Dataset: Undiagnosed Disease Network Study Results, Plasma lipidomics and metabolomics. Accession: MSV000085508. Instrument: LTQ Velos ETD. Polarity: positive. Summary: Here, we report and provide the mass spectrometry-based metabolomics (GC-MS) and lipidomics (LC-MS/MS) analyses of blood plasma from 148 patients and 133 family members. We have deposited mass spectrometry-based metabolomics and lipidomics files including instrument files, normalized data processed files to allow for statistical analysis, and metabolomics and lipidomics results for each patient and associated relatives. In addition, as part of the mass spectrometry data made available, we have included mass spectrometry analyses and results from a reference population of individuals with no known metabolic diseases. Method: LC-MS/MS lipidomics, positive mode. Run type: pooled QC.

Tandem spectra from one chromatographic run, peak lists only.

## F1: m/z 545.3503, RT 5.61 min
125.0864 (11), 153.1066 (13), 181.2260 (11), 209.2441 (20), 217.0472 (8), 253.2630 (8), 255.2643 (11), 257.1924 (9), 275.2728 (13), 289.1033 (8), 291.0113 (9), 298.3694 (18), 311.1378 (14), 345.3064 (15), 355.3195 (12), 357.3000 (18), 369.3973 (11), 373.1937 (9), 391.2827 (16), 399.2343 (15), 405.1072 (8), 415.2408 (10), 429.3669 (9), 447.2600 (10), 453.3520 (9), 455.3552 (8), 457.3673 (29), 485.1360 (22), 487.3561 (27), 499.3650 (10), 509.2755 (19), 510.4648 (32), 513.4646 (8), 517.1138 (8), 527.4686 (100), 528.4619 (75)

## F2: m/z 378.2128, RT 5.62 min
83.1106 (9), 95.1007 (12), 99.0260 (49), 101.1111 (18), 109.1339 (15), 113.0883 (39), 115.0326 (50), 123.1017 (19), 125.1522 (7), 131.0521 (10), 137.1085 (9), 141.1002 (24), 142.1539 (9), 157.0993 (39), 171.1129 (6), 181.2291 (5), 191.1748 (5), 196.0103 (10), 231.2641 (10), 236.2100 (8), 248.1154 (35), 290.3396 (7), 297.1420 (5), 301.2933 (8), 311.1340 (6), 315.1077 (6), 318.2100 (9), 321.1885 (5), 322.2834 (25), 327.2892 (6), 332.2444 (6), 334.1062 (6), 342.2577 (8), 343.3303 (10), 360.2164 (62), 361.2327 (100)

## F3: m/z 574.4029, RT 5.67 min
123.1195 (5), 137.0620 (3), 197.1066 (3), 255.0547 (3), 267.2853 (3), 279.2518 (4), 283.1446 (5), 299.2095 (5), 309.2307 (3), 311.2009 (5), 323.3390 (5), 354.9162 (4), 367.1259 (4), 399.2054 (4), 401.2822 (11), 414.9850 (4), 439.2767 (4), 441.1245 (5), 443.2524 (4), 444.2802 (8), 481.2429 (5), 486.1927 (5), 487.2138 (6), 497.3130 (11), 499.3577 (5), 513.4166 (4), 514.3452 (10), 515.3803 (4), 516.3064 (4), 521.4080 (6), 529.4180 (5), 538.5097 (7), 539.2932 (44), 555.5915 (11), 556.5110 (37), 557.3253 (100)

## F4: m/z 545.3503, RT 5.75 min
209.1658 (11), 211.1491 (12), 219.1034 (18), 243.2032 (11), 279.1007 (16), 281.1820 (11), 284.1834 (24), 301.1939 (21), 307.2260 (10), 323.1691 (22), 327.2742 (11), 333.0128 (10), 353.1008 (16), 355.3024 (23), 357.2246 (21), 363.1009 (16), 371.0162 (20), 372.2082 (15), 377.1935 (11), 385.2324 (14), 399.2240 (13), 407.2383 (13), 413.4246 (28), 415.2556 (37), 429.2267 (17), 433.0982 (11), 441.3420 (12), 453.2776 (14), 454.7583 (13), 471.2109 (17), 485.2264 (17), 486.8635 (27), 501.2597 (26), 526.8849 (41), 527.5938 (100), 528.3916 (76)

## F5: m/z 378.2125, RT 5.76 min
93.1070 (7), 95.1013 (12), 99.0333 (69), 101.1204 (28), 107.0716 (7), 111.1390 (17), 113.0467 (25), 115.1064 (32), 123.1283 (22), 125.1268 (14), 126.9124 (6), 137.1128 (16), 139.1692 (11), 141.1296 (20), 142.0854 (7), 143.0924 (11), 147.0070 (7), 155.1493 (16), 157.1220 (50), 165.1629 (12), 179.2024 (6), 191.0422 (6), 227.0710 (5), 230.9948 (13), 248.2342 (24), 290.3188 (15), 295.3085 (11), 311.1903 (6), 318.2791 (19), 321.2935 (5), 332.4112 (13), 334.3149 (7), 336.1343 (10), 343.1357 (32), 360.2423 (73), 361.2780 (100)

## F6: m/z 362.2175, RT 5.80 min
99.0456 (20), 101.0877 (14), 111.1303 (11), 113.0870 (16), 115.0808 (9), 123.0903 (9), 137.1591 (3), 138.9808 (5), 141.1015 (5), 142.1317 (3), 149.1587 (2), 157.0187 (19), 180.1586 (3), 181.1879 (8), 203.0476 (2), 211.1871 (3), 230.1963 (3), 232.2004 (7), 253.0747 (3), 260.2046 (4), 261.1557 (4), 274.0761 (3), 285.1428 (3), 295.2365 (4), 302.1635 (5), 303.1804 (5), 305.0553 (4), 318.2292 (2), 319.3264 (4), 327.2238 (8), 343.4268 (7), 344.2948 (25), 345.2144 (100), 346.0632 (3), 347.0865 (4), 362.2216 (72)

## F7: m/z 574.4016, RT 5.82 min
123.0187 (5), 155.1725 (3), 169.1178 (5), 179.1107 (4), 195.0344 (3), 211.1413 (4), 213.1531 (3), 265.0574 (4), 267.1393 (4), 281.1892 (3), 297.1875 (4), 325.2051 (3), 359.0987 (3), 401.3054 (7), 443.2937 (4), 444.2545 (10), 460.0577 (3), 479.2803 (6), 486.2519 (3), 493.2734 (3), 497.3238 (9), 499.3754 (3), 500.4808 (3), 512.6960 (3), 514.2171 (8), 515.2300 (6), 516.3601 (9), 521.3055 (7), 523.2366 (5), 524.6511 (3), 529.3939 (3), 538.3052 (4), 539.2316 (50), 555.5509 (12), 556.4354 (58), 557.3163 (100)

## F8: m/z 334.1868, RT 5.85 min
97.0491 (37), 101.0413 (33), 111.1479 (15), 113.0939 (17), 115.1105 (18), 124.1661 (8), 125.1454 (5), 137.1022 (8), 139.0892 (6), 149.1210 (16), 155.1150 (12), 157.2059 (18), 163.1546 (5), 167.1140 (13), 169.1007 (25), 171.1688 (23), 173.2145 (4), 181.0894 (9), 183.0646 (7), 192.2174 (4), 199.1237 (7), 202.1658 (4), 204.2393 (5), 215.2219 (8), 227.1295 (9), 243.0382 (5), 257.1713 (9), 270.7268 (4), 272.2417 (8), 274.2408 (6), 283.1389 (5), 288.2818 (7), 299.2111 (15), 316.2336 (51), 317.1719 (100), 319.1324 (4)

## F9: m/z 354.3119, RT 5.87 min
103.0567 (31), 121.0750 (6), 123.1390 (6), 137.0836 (8), 139.0503 (5), 164.1704 (4), 166.1449 (4), 175.2065 (12), 180.1219 (4), 208.1940 (5), 208.9944 (9), 210.2345 (6), 211.2065 (4), 212.1555 (5), 221.2429 (4), 223.0873 (5), 237.1189 (5), 238.2722 (7), 239.0573 (4), 240.1656 (4), 254.1804 (7), 255.1301 (6), 266.2925 (10), 267.1657 (8), 290.2534 (5), 292.2018 (4), 294.2137 (18), 295.1718 (11), 296.1996 (19), 297.2023 (5), 308.2698 (13), 309.1821 (4), 318.3316 (12), 319.2267 (6), 336.1964 (100), 337.1408 (50)

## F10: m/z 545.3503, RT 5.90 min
151.0295 (17), 183.2046 (17), 253.3057 (19), 255.2635 (18), 269.2613 (24), 289.2793 (16), 300.0875 (20), 315.1983 (24), 324.9993 (16), 327.1594 (28), 339.2623 (19), 341.4098 (33), 353.2644 (27), 355.1839 (26), 393.1961 (15), 401.1668 (16), 411.3352 (21), 415.3302 (50), 443.2979 (20), 457.3168 (42), 458.3725 (15), 460.2328 (30), 468.2399 (17), 471.4200 (19), 482.3505 (21), 485.3932 (40), 487.2500 (57), 489.4783 (20), 499.2297 (47), 501.5225 (22), 510.3936 (86), 522.5004 (16), 526.6208 (76), 527.5027 (100), 528.4633 (79), 536.5228 (34)

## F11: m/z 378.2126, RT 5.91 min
93.0946 (8), 99.0240 (60), 101.1340 (26), 109.1057 (11), 111.0311 (44), 113.1385 (33), 114.0992 (7), 115.0626 (48), 116.1555 (12), 123.0707 (25), 125.1374 (13), 129.1397 (11), 137.1469 (7), 139.0832 (6), 141.1334 (27), 153.1370 (6), 155.1825 (19), 157.0646 (33), 181.1376 (5), 195.8850 (7), 231.1992 (8), 248.1958 (35), 291.2692 (6), 302.1027 (8), 315.2831 (9), 318.1971 (17), 319.0578 (7), 320.3756 (12), 321.2609 (6), 322.2011 (18), 332.2130 (18), 336.1898 (6), 342.3430 (12), 343.2565 (11), 360.2358 (100), 361.2582 (61)

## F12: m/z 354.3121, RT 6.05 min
103.1257 (28), 116.0647 (10), 137.1169 (9), 154.1176 (8), 164.1519 (5), 175.2007 (16), 177.9975 (5), 181.1846 (5), 184.0343 (5), 193.1086 (6), 194.0992 (6), 223.2266 (5), 224.2640 (5), 239.1266 (6), 240.1626 (5), 241.8568 (7), 246.2301 (5), 249.2350 (5), 253.1247 (6), 254.1614 (10), 266.1501 (12), 267.2056 (8), 269.2729 (7), 285.1719 (5), 293.3013 (5), 294.2452 (18), 295.1722 (12), 297.2700 (7), 308.2042 (33), 309.1954 (6), 312.3125 (5), 319.2028 (5), 326.3340 (5), 336.3031 (100), 337.2707 (61), 338.6635 (10)

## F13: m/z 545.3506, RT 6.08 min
149.1591 (10), 155.1796 (8), 161.0993 (11), 185.1253 (13), 195.2185 (8), 250.1700 (9), 257.0402 (9), 266.3238 (11), 286.1833 (10), 296.2100 (13), 299.0039 (8), 313.0761 (9), 315.9621 (10), 319.1770 (11), 373.2518 (8), 375.8181 (8), 383.3676 (8), 409.3530 (11), 413.1389 (11), 415.1402 (20), 423.1316 (9), 431.3328 (19), 445.7943 (18), 447.3547 (11), 451.7607 (9), 455.3325 (9), 471.4516 (17), 473.0182 (13), 485.1950 (20), 487.3654 (15), 503.6748 (28), 510.3589 (11), 526.4714 (66), 527.4489 (100), 528.3675 (92), 536.1204 (27)

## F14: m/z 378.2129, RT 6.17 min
95.1286 (14), 97.1363 (27), 99.0493 (46), 101.1319 (30), 111.1265 (17), 113.0858 (39), 116.1345 (8), 121.0055 (8), 123.1004 (23), 125.0941 (16), 137.1670 (7), 139.0752 (9), 141.0614 (36), 155.2049 (17), 157.1064 (34), 191.2325 (7), 193.1903 (6), 221.1963 (7), 231.1088 (22), 248.2084 (25), 272.8643 (7), 287.2435 (8), 289.3290 (10), 290.3234 (10), 311.1514 (9), 318.2769 (13), 320.1911 (9), 321.1477 (19), 322.1211 (34), 332.3544 (11), 336.9066 (7), 342.2577 (7), 343.1632 (10), 359.2544 (6), 360.3824 (100), 361.2583 (64)

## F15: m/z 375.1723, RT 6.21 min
263.0472 (45), 319.1099 (100), 375.1727 (60)

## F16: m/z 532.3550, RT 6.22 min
137.1190 (1), 139.1223 (1), 252.9508 (1), 269.1853 (1), 359.2302 (2), 375.1654 (1), 402.3317 (2), 431.1848 (23), 455.2954 (3), 472.3372 (3), 473.1217 (1), 481.4191 (1), 487.2962 (100), 490.7665 (1), 497.2628 (8), 513.7518 (1), 514.4154 (8), 515.3800 (29)

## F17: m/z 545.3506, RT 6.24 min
165.1861 (10), 181.0907 (6), 195.1656 (11), 253.2347 (12), 269.3069 (7), 271.1382 (7), 287.2147 (7), 311.2478 (16), 312.0560 (7), 339.4219 (8), 354.2108 (5), 355.1346 (6), 359.2160 (7), 373.2354 (7), 383.0285 (5), 405.2028 (7), 415.2276 (21), 417.3423 (6), 453.4603 (11), 457.3784 (8), 462.9538 (8), 466.5160 (5), 469.3538 (8), 485.3177 (10), 486.1695 (7), 487.4062 (15), 498.3391 (6), 499.3099 (13), 501.4922 (10), 509.3135 (5), 510.4220 (20), 515.2754 (10), 527.3748 (100), 528.2925 (60), 535.8140 (8), 536.8613 (6)

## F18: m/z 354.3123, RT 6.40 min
103.0832 (24), 116.0616 (35), 123.1315 (8), 137.1662 (4), 154.0665 (6), 167.1684 (5), 171.0980 (5), 175.1706 (15), 178.2239 (3), 181.2226 (4), 195.1679 (4), 222.2430 (4), 224.0898 (4), 240.2502 (3), 266.1725 (8), 267.0808 (30), 269.2198 (4), 280.2048 (8), 281.1134 (5), 285.0237 (14), 292.3109 (4), 293.1989 (4), 294.1655 (14), 295.0266 (8), 296.2294 (10), 297.1533 (6), 308.2701 (26), 309.2948 (8), 310.1877 (6), 311.3369 (3), 312.3292 (4), 313.1036 (5), 319.3275 (4), 326.1131 (3), 336.2339 (100), 337.2276 (40)

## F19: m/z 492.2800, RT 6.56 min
104.1011 (4), 111.0450 (7), 113.0415 (7), 115.0010 (4), 123.1098 (10), 137.1518 (4), 141.0952 (4), 153.1433 (4), 155.0937 (4), 157.0326 (7), 181.1890 (4), 184.1140 (11), 213.1517 (4), 248.1854 (4), 319.1931 (5), 345.3414 (4), 362.2232 (21), 403.3626 (4), 404.4112 (4), 415.2796 (4), 425.2810 (5), 429.5074 (4), 431.2827 (5), 432.2578 (14), 434.2743 (6), 445.4927 (4), 446.4800 (3), 447.3777 (5), 455.4645 (4), 456.3203 (9), 457.2761 (13), 473.3938 (26), 474.3886 (100), 475.2684 (27), 477.2671 (4), 483.8975 (13)

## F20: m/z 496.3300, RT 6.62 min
104.1270 (8), 105.0787 (4), 184.0557 (26), 185.0572 (10), 186.1227 (6), 440.1818 (1), 476.5040 (5), 477.4043 (44), 478.3649 (100), 479.3661 (6)

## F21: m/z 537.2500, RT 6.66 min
263.9018 (2), 304.9045 (16), 322.9148 (19), 340.2528 (1), 360.8392 (9), 376.8335 (2), 394.8445 (2), 418.8554 (2), 419.8528 (48), 435.8476 (12), 436.8557 (6), 453.8589 (10), 477.8723 (4), 478.8663 (100)

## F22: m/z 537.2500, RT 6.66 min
251.2019 (3), 263.3085 (3), 265.2149 (2), 291.2371 (4), 293.2086 (4), 305.1540 (3), 339.2417 (8), 340.3060 (3), 349.2471 (4), 363.2504 (3), 365.2197 (4), 379.2957 (4), 405.3923 (4), 407.2455 (6), 417.9616 (3), 419.7945 (100), 423.3290 (5), 436.1743 (3), 437.4027 (6), 449.3153 (3), 475.3936 (4), 476.5742 (3), 477.2072 (12), 477.9175 (32), 478.9409 (98), 491.4361 (4), 495.8943 (4), 501.4388 (8), 502.3620 (4), 504.1168 (3), 517.8491 (3), 518.6764 (3), 519.3748 (42), 520.2508 (9), 528.1360 (5), 528.9641 (4)

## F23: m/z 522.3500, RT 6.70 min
125.0683 (1), 184.0967 (72), 185.0840 (33), 186.0821 (21), 486.5047 (1), 502.4255 (4), 503.4645 (10), 504.4037 (100), 505.3288 (2)

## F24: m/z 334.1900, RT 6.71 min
97.0659 (19), 99.0837 (21), 101.1389 (22), 109.1131 (14), 111.0670 (6), 113.0889 (17), 115.1133 (24), 123.0979 (10), 125.1094 (9), 131.1302 (9), 141.1665 (6), 148.9994 (13), 153.1066 (8), 157.1202 (24), 164.2045 (4), 167.0504 (15), 169.1257 (28), 171.1441 (35), 181.1149 (5), 185.1727 (7), 187.1200 (6), 193.1477 (6), 204.2516 (6), 208.1507 (6), 215.1833 (17), 257.1844 (5), 259.1772 (5), 267.2611 (7), 271.2048 (7), 276.3134 (6), 282.8874 (7), 298.2729 (14), 299.2185 (21), 306.3482 (9), 316.2492 (81), 317.1558 (100)

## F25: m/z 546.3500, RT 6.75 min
104.1069 (45), 105.1102 (14), 106.1102 (1), 184.0736 (100), 185.0772 (34), 186.0780 (24), 258.1111 (1), 528.3361 (13), 546.3453 (40)

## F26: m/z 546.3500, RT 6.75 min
184.0847 (33), 185.0838 (10), 186.0717 (4), 526.5539 (4), 527.4138 (100), 528.3818 (97), 529.4001 (49)

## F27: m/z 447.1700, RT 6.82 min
99.1185 (4), 113.0599 (4), 141.1358 (3), 169.1201 (5), 215.2394 (7), 216.1855 (9), 223.0564 (4), 224.1716 (4), 242.2025 (5), 259.0333 (8), 272.2330 (23), 279.1149 (11), 280.1623 (13), 318.1584 (5), 335.0370 (22), 336.1879 (100), 391.1148 (36), 392.1066 (67), 403.2650 (3), 411.4164 (3), 412.3149 (3), 413.1996 (4), 429.3292 (9), 430.3400 (11), 431.2309 (15)

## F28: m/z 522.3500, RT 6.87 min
104.1069 (43), 105.1102 (14), 106.1104 (1), 124.9999 (2), 184.0736 (100), 185.0772 (39), 186.0779 (27), 258.1095 (1), 259.1127 (1), 338.2780 (1), 339.2817 (2), 445.2617 (1), 504.3365 (10), 522.3462 (18)

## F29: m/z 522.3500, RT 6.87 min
184.0645 (23), 185.0786 (10), 186.0716 (5), 502.4388 (4), 503.4346 (30), 504.3781 (100)

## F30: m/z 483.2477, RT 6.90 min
104.1070 (40), 105.1102 (3), 125.0000 (2), 146.9821 (27), 176.9926 (1), 184.0737 (100), 185.0772 (7), 258.1114 (2), 299.2582 (2), 337.2744 (12), 359.2563 (1), 439.2227 (3), 464.3144 (8), 465.3173 (4), 483.2491 (76)

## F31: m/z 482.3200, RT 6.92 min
104.1183 (11), 146.9561 (2), 184.0773 (27), 337.2985 (1), 359.2562 (3), 464.3075 (100), 465.2974 (4)

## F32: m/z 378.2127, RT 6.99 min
85.0850 (10), 93.1121 (8), 99.0416 (61), 101.1349 (18), 109.1391 (10), 111.0837 (25), 113.0602 (26), 115.1078 (30), 121.1629 (7), 122.9560 (28), 141.1058 (22), 142.0824 (9), 143.1720 (8), 155.0332 (13), 157.1001 (28), 159.1978 (6), 169.1329 (5), 227.1630 (6), 231.1573 (12), 235.9240 (7), 248.2545 (29), 264.1667 (8), 290.2173 (16), 302.3452 (7), 311.2849 (10), 318.1662 (17), 319.2800 (8), 327.1728 (6), 334.2472 (5), 342.3713 (8), 343.2833 (17), 347.9781 (8), 349.4326 (5), 359.4310 (12), 360.2745 (100), 361.1883 (50)

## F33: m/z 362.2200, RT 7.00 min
95.0474 (6), 99.1091 (19), 109.1022 (5), 111.1339 (6), 113.0893 (12), 115.1350 (11), 124.9940 (4), 131.1175 (6), 139.1789 (4), 141.0869 (7), 150.1904 (3), 157.0650 (15), 171.1705 (5), 176.2207 (3), 183.1588 (3), 215.1101 (7), 221.2080 (4), 259.1695 (7), 260.2683 (5), 270.2523 (5), 285.2728 (6), 287.0854 (4), 290.2439 (3), 295.3443 (5), 302.2433 (5), 303.3315 (3), 304.2985 (4), 305.2948 (3), 307.1803 (6), 311.2913 (4), 316.3013 (7), 317.2657 (3), 326.3982 (5), 327.1909 (15), 344.2358 (40), 345.1815 (100)

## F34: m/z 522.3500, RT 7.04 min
184.0126 (15), 185.0180 (6), 186.0009 (4), 458.4070 (2), 461.1199 (5), 486.4093 (3), 502.3282 (3), 504.3104 (100), 505.3401 (2)

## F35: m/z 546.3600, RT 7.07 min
125.0040 (2), 184.0637 (100), 433.2568 (1), 434.2175 (3), 485.2727 (2), 511.2817 (2), 528.3697 (95), 529.3499 (12)

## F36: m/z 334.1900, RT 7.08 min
99.1326 (19), 101.0445 (35), 109.1468 (15), 113.0268 (31), 123.1610 (11), 125.0331 (8), 127.0662 (5), 131.1341 (10), 137.0123 (6), 139.1279 (6), 149.1176 (19), 151.1926 (6), 153.1310 (8), 155.1129 (10), 157.1582 (16), 167.1820 (11), 169.0570 (33), 171.1314 (38), 180.1688 (7), 189.2339 (7), 195.0482 (6), 204.2372 (10), 215.2360 (33), 220.2618 (5), 222.1994 (7), 229.1226 (5), 240.2832 (5), 243.2489 (5), 257.1875 (7), 271.1677 (12), 274.2595 (28), 283.2542 (5), 289.1829 (8), 299.2118 (27), 316.3353 (62), 317.2634 (100)

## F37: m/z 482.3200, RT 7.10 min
104.0770 (8), 147.0620 (2), 184.0642 (19), 237.1907 (1), 265.1642 (2), 281.1956 (1), 283.1202 (6), 293.2124 (2), 295.2076 (1), 297.1261 (2), 309.1926 (1), 311.1778 (1), 337.2079 (2), 351.2726 (2), 352.2108 (3), 359.3248 (5), 365.2513 (1), 382.1955 (1), 394.2893 (2), 395.3176 (2), 408.1625 (1), 421.3514 (3), 422.2651 (5), 423.3103 (4), 424.4239 (3), 425.2864 (2), 436.3854 (3), 437.4156 (2), 439.3459 (6), 446.3732 (3), 447.3542 (4), 463.4753 (7), 464.3325 (100), 465.3550 (95), 473.5443 (4), 482.3270 (40)

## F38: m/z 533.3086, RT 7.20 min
123.1008 (4), 179.1778 (3), 253.1903 (6), 255.0705 (3), 293.1843 (3), 305.1287 (3), 309.1814 (3), 329.1753 (4), 343.2172 (3), 345.2906 (4), 363.2524 (3), 375.3398 (4), 377.2993 (4), 391.3911 (4), 403.3259 (13), 417.2227 (3), 419.3050 (3), 433.2196 (6), 445.2043 (11), 456.4271 (3), 457.3272 (3), 459.2968 (6), 469.4586 (3), 471.3941 (5), 473.3363 (29), 475.1894 (14), 477.2614 (6), 487.4109 (9), 489.2204 (5), 497.3474 (13), 498.2715 (9), 515.3268 (100), 516.2360 (26), 521.9695 (6), 524.7949 (27), 525.4247 (3)

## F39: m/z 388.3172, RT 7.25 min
99.0734 (1), 109.1254 (2), 113.1142 (2), 123.0882 (2), 124.9906 (2), 150.9783 (1), 153.0793 (2), 155.1601 (2), 169.0226 (3), 183.1710 (1), 193.0359 (1), 197.1201 (1), 239.2495 (2), 241.1993 (2), 255.1428 (2), 255.9019 (1), 267.2075 (3), 299.3454 (3), 303.1691 (1), 311.2454 (3), 313.3505 (1), 325.3638 (2), 328.2097 (2), 329.1464 (1), 335.2856 (1), 337.2097 (2), 343.2614 (3), 353.0464 (13), 354.0032 (1), 370.2863 (17), 371.2205 (100), 380.1053 (2)

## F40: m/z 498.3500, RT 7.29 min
104.1069 (4), 105.1104 (2), 124.9995 (2), 184.0736 (100), 185.0772 (42), 186.0779 (31), 480.3358 (3), 498.3438 (3)
